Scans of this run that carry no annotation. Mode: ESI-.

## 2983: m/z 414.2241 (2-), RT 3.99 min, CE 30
strong (>30%): 414.2238
medium (5-30%): 87.0449 113.0240 137.0239 193.0344 351.0553 643.2942 741.4034
weak (<5%): 99.0084 100.9333 161.0235 169.1226 175.0243 191.0551 396.2150 475.1752 644.2970 742.4072

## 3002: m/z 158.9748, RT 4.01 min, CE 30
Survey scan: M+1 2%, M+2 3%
strong (>30%): 100.9333
medium (5-30%): 101.9333
weak (<5%): 115.9202 116.9283 158.9748

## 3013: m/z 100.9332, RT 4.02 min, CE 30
strong (>30%): 100.9332
weak (<5%): 55.0188 57.0344 59.0137 73.0293

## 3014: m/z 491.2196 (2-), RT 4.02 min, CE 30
strong (>30%): 338.1721 469.2239 469.7258 491.2156 793.3986
medium (5-30%): 113.0240 161.0230 181.0505 193.0346 338.6741 396.1959 403.3200 439.3198 470.2305 613.3326 631.3484 794.4034 881.4141

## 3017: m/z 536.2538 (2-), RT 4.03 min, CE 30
strong (>30%): 498.2448 498.7462 536.2520 953.4705
medium (5-30%): 113.0240 205.0710 485.2381 485.7384 499.2478 954.4728
weak (<5%): 143.0342 163.0606 489.2409 514.2400 520.2397 601.3707 645.3610 671.3804

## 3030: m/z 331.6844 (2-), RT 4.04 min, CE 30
strong (>30%): 316.1774
medium (5-30%): 75.0085 85.0292 113.0240 185.1176 301.1724 301.6746 313.2372 316.0186 316.6789 322.1776 331.6841 457.3320 487.3411 488.3457 489.3549 533.3103 603.3503

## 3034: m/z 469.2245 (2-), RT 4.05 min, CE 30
strong (>30%): 469.2240
medium (5-30%): 113.0240 330.1745 467.3143 485.3250 599.3558 643.3458
weak (<5%): 99.0084 101.0240 131.0345 143.0344 205.0709 330.6764 460.2191 486.3285 567.3296 600.3593 644.3488

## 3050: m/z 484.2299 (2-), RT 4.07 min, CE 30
strong (>30%): 484.2284
medium (5-30%): 101.0240 113.0240 467.3151 599.3558 600.3586 643.3459 644.3501
weak (<5%): 115.0396 143.0345 163.0607 205.0709 411.2007 437.3042 475.2248 486.3275 567.3296 617.3641

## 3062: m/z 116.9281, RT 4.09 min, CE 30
strong (>30%): 116.9281
medium (5-30%): 73.0292
weak (<5%): 74.0246 99.0085 99.9254

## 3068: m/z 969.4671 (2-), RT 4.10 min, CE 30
strong (>30%): 969.4655
medium (5-30%): 643.3455 907.4654
weak (<5%): 157.0136 205.0710 467.3138 485.3249 567.3303 599.3559 617.3679 644.3493 743.3981 761.4075 762.4105 779.4175 908.4685 925.4769 951.4550

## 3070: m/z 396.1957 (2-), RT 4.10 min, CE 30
strong (>30%): 396.1950
medium (5-30%): 85.0293 89.0241 467.3145 485.3254 567.3296 599.3566 643.3455
weak (<5%): 99.0084 101.0239 113.0240 313.2372 330.1753 486.3281 600.3601 617.3677 644.3501 665.3533

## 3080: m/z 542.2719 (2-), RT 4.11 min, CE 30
strong (>30%): 505.2508 542.2701 941.5066 967.5229 968.5259
medium (5-30%): 113.0240 139.0029 143.0345 163.0605 205.0714 505.7542 795.4461 942.5090 943.5142 969.5282 1011.5184
weak (<5%): 161.0447 327.2170

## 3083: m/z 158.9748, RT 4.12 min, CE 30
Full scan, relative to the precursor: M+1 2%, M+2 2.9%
strong (>30%): 100.9333
medium (5-30%): 101.9334
weak (<5%): 116.9283 158.9746

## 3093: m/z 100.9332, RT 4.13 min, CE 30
strong (>30%): 100.9332
weak (<5%): 55.0188 57.0344 59.0137 73.0292

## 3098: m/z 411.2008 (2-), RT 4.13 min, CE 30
strong (>30%): 411.2004
medium (5-30%): 101.0241 485.3256 599.3565 643.3465
weak (<5%): 89.0242 99.0085 113.0241 119.0347 311.2211 437.3029 467.3155 486.3288 567.3307 600.3604 617.3675 644.3500 695.3593

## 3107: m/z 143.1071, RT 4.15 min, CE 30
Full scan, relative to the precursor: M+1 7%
strong (>30%): 143.1072
weak (<5%): 143.0697 143.0770 143.0836 143.1368

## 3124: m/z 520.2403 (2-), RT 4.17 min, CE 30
strong (>30%): 113.0240 439.3215 477.2395 477.7407 955.4848
medium (5-30%): 121.0292 153.0189 161.0237 195.0654 359.1778 399.0919 470.2514 478.2437 503.2987 809.4290 851.4304 937.4775 956.4842

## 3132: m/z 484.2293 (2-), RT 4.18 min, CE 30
strong (>30%): 484.2287
medium (5-30%): 101.0240 113.0242 205.0710 462.2338 462.7344 463.2387 467.3141 599.3566 643.3442 644.3477 779.4178 780.4233
weak (<5%): 163.0603 567.3292 600.3613 907.4661 908.4703

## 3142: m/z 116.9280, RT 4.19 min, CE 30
strong (>30%): 116.9281
medium (5-30%): 73.0293
weak (<5%): 74.0246 99.0085 99.9255

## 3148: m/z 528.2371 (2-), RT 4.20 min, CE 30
strong (>30%): 506.2423 506.7438
medium (5-30%): 113.0239 454.2374 476.2314 476.7334 485.2366 485.7394 486.2424 487.3391 507.2449 601.3712 645.3602 646.3631
weak (<5%): 412.2079 454.7383 469.3303 507.7476

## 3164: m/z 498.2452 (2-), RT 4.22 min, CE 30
strong (>30%): 477.2397 477.7411 809.4293 955.4869
medium (5-30%): 113.0240 404.2110 478.2448 810.4324 811.4390 851.4412 937.4769 938.4794 939.4859 956.4882
weak (<5%): 455.3149 791.4162 852.4417 957.4977

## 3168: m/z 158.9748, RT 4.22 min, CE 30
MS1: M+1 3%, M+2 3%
strong (>30%): 100.9332
medium (5-30%): 101.9333
weak (<5%): 116.9283 158.9749

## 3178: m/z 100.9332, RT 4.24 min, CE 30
strong (>30%): 100.9332
weak (<5%): 57.0344 59.0136 73.0292

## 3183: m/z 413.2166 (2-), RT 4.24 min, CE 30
strong (>30%): 413.2161
medium (5-30%): 113.0240 191.0189 193.0344 351.0555 404.2115 643.2945 644.2963 740.3982 741.4019
weak (<5%): 99.0085 100.9333 116.9279 139.1120 175.0236 255.1574 370.2580 725.3765

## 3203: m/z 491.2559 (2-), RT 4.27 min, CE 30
strong (>30%): 433.3303 491.2536 837.4599 838.4630
medium (5-30%): 113.0240 141.0916 291.2317 418.2259 470.2351 675.4084 676.4095 795.4501 819.4481 839.4644 941.5015
weak (<5%): 123.0811 434.3332 439.3190

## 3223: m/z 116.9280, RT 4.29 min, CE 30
strong (>30%): 116.9281
medium (5-30%): 73.0292
weak (<5%): 74.0247 99.0085 99.9254

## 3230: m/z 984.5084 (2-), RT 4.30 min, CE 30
strong (>30%): 941.5065 942.5094 984.5174 1027.5062
medium (5-30%): 163.0604 205.0710 911.4975 939.4973 943.5121 1028.5100
weak (<5%): 157.0135 161.0447 923.4944 940.5021 945.5226 965.5057 1013.5103 1029.5143

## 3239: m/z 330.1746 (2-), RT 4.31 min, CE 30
strong (>30%): 330.1748 485.3254
medium (5-30%): 75.0085 85.0292 113.0240 116.0111 486.3284
weak (<5%): 87.0085 157.0134 185.1179 299.0176 300.0232 314.0417 315.0453 316.0179 441.3358 487.3355 533.3110

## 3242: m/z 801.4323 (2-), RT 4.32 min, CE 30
strong (>30%): 661.3557 662.3589 941.5066 942.5092
medium (5-30%): 943.5113
weak (<5%): 157.0123 205.0706 485.3252 486.3269 615.3846 659.3391 663.3622 923.4971 939.4855 940.4891

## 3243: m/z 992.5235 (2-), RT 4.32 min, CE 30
strong (>30%): 941.5063 942.5095 1043.5377 1044.5404
medium (5-30%): 205.0708 911.4958 943.5113 1045.5426
weak (<5%): 163.0604 661.3583 717.4180 933.4778 939.4902 955.4875 956.4875 967.5229 981.5367 1025.5291

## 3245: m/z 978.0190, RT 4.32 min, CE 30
strong (>30%): 941.5065 942.5093
weak (<5%): 113.0239 143.0345 163.0606 205.0710 615.3871 923.4948

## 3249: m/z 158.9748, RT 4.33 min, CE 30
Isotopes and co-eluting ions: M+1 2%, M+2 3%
strong (>30%): 100.9333
medium (5-30%): 101.9334
weak (<5%): 116.9285 158.9750

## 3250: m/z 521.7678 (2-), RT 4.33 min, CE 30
strong (>30%): 470.2498 521.7673 795.4495
medium (5-30%): 113.0241 205.0701 397.2223 470.7514 471.2546 512.2599 633.3980 796.4535 797.4578 967.5219
weak (<5%): 143.0345 163.0598 439.3115 717.4224 968.5292

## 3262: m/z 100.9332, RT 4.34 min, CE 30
strong (>30%): 100.9333
weak (<5%): 57.0343 59.0137 73.0293

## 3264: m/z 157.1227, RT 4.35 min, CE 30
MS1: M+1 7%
strong (>30%): 157.1227
weak (<5%): 98.9388

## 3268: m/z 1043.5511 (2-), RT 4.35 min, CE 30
strong (>30%): 999.5106 1043.5374
medium (5-30%): 998.5008 1000.5148
weak (<5%): 157.0133 163.0604 205.0709 247.0813 559.3987 673.4290 717.4191 835.4813 941.5018 957.4946 967.5223 981.5365 982.5435 1025.5275

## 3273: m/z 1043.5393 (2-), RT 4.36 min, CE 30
strong (>30%): 999.5106 1043.5374
medium (5-30%): 998.5007 1000.5149
weak (<5%): 157.0136 163.0606 205.0708 559.3983 673.4295 717.4185 835.4804 941.5048 957.5001 967.5240 968.5242 981.5366 982.5400 1025.5278

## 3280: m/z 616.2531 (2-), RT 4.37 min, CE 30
strong (>30%): 425.1980 425.6990 439.3194 657.3618 851.4030
medium (5-30%): 131.0344 143.0351 157.0141 163.0607 247.0824 320.1623 440.3244 501.3188 564.2475 564.7504 587.3572 658.3645 852.4059

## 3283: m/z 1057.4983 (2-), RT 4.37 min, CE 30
strong (>30%): 941.5070 942.5100 1013.4908 1014.4938 1129.5026
medium (5-30%): 439.3194 645.3603 909.4811 943.5132 971.4774 1130.5057
weak (<5%): 157.0136 205.0710 601.3710 763.4229 910.4811 1012.4835 1087.4934

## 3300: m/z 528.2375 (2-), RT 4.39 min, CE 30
strong (>30%): 506.2418 506.7441
medium (5-30%): 113.0238 205.0715 389.0377 412.2104 439.3200 449.2759 454.2365 476.2324 485.2368 485.7387 486.2437 487.3380 507.2468 601.3705 645.3603 646.3688

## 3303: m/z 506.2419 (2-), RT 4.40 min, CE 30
strong (>30%): 485.2374 506.2435
medium (5-30%): 113.0240 205.0710 381.2082 412.2082 454.2365 454.7382 469.3307 476.2320 476.7345 485.7382 486.2426 487.3406 601.3718 602.3757 645.3613 646.3647

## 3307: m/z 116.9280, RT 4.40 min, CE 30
strong (>30%): 116.9281
medium (5-30%): 73.0292
weak (<5%): 74.0246 99.0084 99.9254

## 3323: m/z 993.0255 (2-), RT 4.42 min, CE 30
strong (>30%): 941.5065 942.5096 1043.5378 1044.5406
medium (5-30%): 943.5123 1045.5421
weak (<5%): 157.0140 163.0603 205.0709 615.3884 717.4199 835.4813 923.4974 944.5189 967.5207 981.5400 982.5457 1025.5220

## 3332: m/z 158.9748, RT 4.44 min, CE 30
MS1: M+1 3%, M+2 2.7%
strong (>30%): 100.9333
medium (5-30%): 101.9334
weak (<5%): 115.9204 116.9285 158.9749

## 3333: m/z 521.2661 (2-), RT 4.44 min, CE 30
strong (>30%): 521.2650
medium (5-30%): 113.0242 397.2204 470.2500 470.7515 633.3974 795.4493 796.4544 967.5189
weak (<5%): 143.0347 163.0607 205.0707 397.7205 478.2460 478.7498 512.2603 777.4398 968.5157

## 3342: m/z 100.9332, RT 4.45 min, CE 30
strong (>30%): 100.9332
weak (<5%): 59.0136 73.0292

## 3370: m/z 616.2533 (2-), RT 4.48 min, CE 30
strong (>30%): 425.1982 425.6996 439.3202 657.3618 851.4034
medium (5-30%): 131.0341 157.0143 163.0601 285.0396 305.1744 307.1902 309.2068 320.1610 327.2165 440.3236 564.2476 658.3655 852.4050

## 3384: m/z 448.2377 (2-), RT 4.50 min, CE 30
strong (>30%): 448.2364 633.3980
medium (5-30%): 101.0241 113.0240 137.0239 397.2213 397.7233 634.4008 779.4205 794.4404 821.4667
weak (<5%): 99.0085 156.8940 396.2122 398.2252 780.4235 793.4388 822.4656

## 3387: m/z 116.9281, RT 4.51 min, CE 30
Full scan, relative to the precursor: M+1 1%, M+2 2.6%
strong (>30%): 116.9281
medium (5-30%): 73.0292
weak (<5%): 74.0246 99.0084 99.9254

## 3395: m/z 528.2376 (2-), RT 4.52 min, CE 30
strong (>30%): 113.0240 359.1768 439.3186 505.7321 506.2420 506.7468
medium (5-30%): 131.0350 313.2370 359.6795 440.3231 447.2614 448.2605 470.2430 470.7441 485.2365 486.2456 719.3625 795.4464

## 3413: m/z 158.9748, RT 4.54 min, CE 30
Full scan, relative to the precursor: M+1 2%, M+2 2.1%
strong (>30%): 100.9333
medium (5-30%): 101.9334
weak (<5%): 116.9282 158.9751

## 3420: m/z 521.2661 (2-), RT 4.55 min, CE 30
strong (>30%): 521.2654
medium (5-30%): 113.0241 470.2495 470.7513 478.2483 478.7493 499.7547 633.3952 795.4496 796.4548 967.5162
weak (<5%): 205.0711 397.2208 433.2568 499.2507 512.2622 957.5089 982.5068

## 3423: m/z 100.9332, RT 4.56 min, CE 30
strong (>30%): 100.9332
weak (<5%): 59.0137 73.0292

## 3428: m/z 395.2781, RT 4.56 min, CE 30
strong (>30%): 96.9597 256.9962
medium (5-30%): 345.2426 395.2762
weak (<5%): 116.9283 241.0011 257.9998 377.2674

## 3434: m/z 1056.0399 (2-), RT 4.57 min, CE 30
strong (>30%): 1011.4769 1012.4805 1043.5382 1044.5411 1067.5385 1068.5414
medium (5-30%): 205.0707 643.3459 644.3500 907.4647 1045.5439 1069.5416
weak (<5%): 163.0604 717.4174 761.4109 908.4689 967.5142 969.4797

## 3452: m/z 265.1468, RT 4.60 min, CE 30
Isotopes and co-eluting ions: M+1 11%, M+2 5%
strong (>30%): 265.1467
medium (5-30%): 96.9597

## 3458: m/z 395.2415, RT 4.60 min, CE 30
strong (>30%): 96.9597 256.9963
weak (<5%): 257.9982 295.2255 395.2473

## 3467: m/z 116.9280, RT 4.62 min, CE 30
strong (>30%): 116.9280
medium (5-30%): 73.0292
weak (<5%): 99.0085 99.9254

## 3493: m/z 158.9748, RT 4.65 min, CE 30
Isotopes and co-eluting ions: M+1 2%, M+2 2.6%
strong (>30%): 100.9332
medium (5-30%): 101.9333
weak (<5%): 116.9284 158.9747

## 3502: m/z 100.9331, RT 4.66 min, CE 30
strong (>30%): 100.9332
weak (<5%): 73.0292

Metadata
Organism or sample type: Medicago sativa (alfalfa silage)
Mass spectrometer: Thermo Orbitrap Exploris 120
Run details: material: alfalfa silage; treatment: Lactiplantibacillus plantarum BX62 inoculation; method: negative mode; chromatography: Reversed phase; Phenomenex Kinetex HILIC (50 x 2.1 mm, 2.6 μm); sample source: BX62 Silage; factor: BX62 inoculation
Dataset: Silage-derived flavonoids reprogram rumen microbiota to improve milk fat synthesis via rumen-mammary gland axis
